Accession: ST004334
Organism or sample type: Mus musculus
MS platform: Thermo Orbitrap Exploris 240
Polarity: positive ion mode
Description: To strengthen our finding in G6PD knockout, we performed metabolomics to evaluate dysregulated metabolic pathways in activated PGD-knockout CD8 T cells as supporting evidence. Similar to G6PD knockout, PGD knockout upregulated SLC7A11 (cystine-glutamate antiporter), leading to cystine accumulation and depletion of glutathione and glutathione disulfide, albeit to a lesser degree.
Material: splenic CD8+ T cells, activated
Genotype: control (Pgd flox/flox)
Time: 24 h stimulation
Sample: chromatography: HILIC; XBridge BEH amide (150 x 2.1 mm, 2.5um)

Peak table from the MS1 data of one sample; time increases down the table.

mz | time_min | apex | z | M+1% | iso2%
328.212 | 3.04 | 7.0e4 | - | - | -
430.244 | 3.04 | 6.2e4 | - | - | -
526.432 | 3.04 | 6.0e4 | - | - | -
556.442 | 3.04 | 5.9e4 | - | - | -
755.579 | 3.04 | 5.5e4 | - | - | -
311.133 | 3.05 | 3.0e5 | - | - | -
335.106 | 3.05 | 1.8e5 | - | - | -
239.139 | 3.05 | 1.4e5 | - | - | -
307.111 | 3.05 | 1.2e5 | - | - | -
309.145 | 3.05 | 7.5e4 | - | - | -
438.379 | 3.05 | 7.4e4 | - | - | -
225.160 | 3.05 | 6.4e4 | - | - | -
732.499 | 3.05 | 5.6e4 | - | - | -
758.513 | 3.05 | 5.3e4 | - | - | -
281.095 | 3.07 | 6.4e5 | - | - | -
774.603 | 3.07 | 5.3e5 | 1 | 52 | 19
309.139 | 3.07 | 2.3e5 | - | - | -
760.631 | 3.07 | 1.8e5 | - | - | -
227.660 | 3.07 | 1.3e5 | - | - | -
480.345 | 3.07 | 9.3e4 | - | - | -
520.341 | 3.07 | 8.9e4 | - | - | -
317.215 | 3.07 | 6.5e4 | - | - | -
694.530 | 3.07 | 5.9e4 | - | - | -
664.529 | 3.07 | 4.9e4 | - | - | -
840.643 | 3.09 | 2.8e5 | 1 | 30 | -
760.549 | 3.09 | 2.6e5 | - | - | -
734.552 | 3.09 | 2.5e5 | - | - | -
494.324 | 3.09 | 2.0e5 | - | - | -
309.117 | 3.09 | 1.9e5 | - | - | -
761.571 | 3.09 | 1.7e5 | - | - | -
748.614 | 3.09 | 1.6e5 | - | - | -
824.653 | 3.09 | 1.3e5 | - | - | -
174.149 | 3.09 | 1.3e5 | - | - | -
720.588 | 3.09 | 1.3e5 | 1 | 49 | -
760.540 | 3.09 | 1.2e5 | - | - | -
272.185 | 3.09 | 9.6e4 | - | - | -
749.588 | 3.09 | 9.4e4 | - | - | -
239.093 | 3.09 | 8.5e4 | - | - | -
729.591 | 3.09 | 7.8e4 | - | - | -
204.105 | 3.09 | 7.5e4 | - | - | -
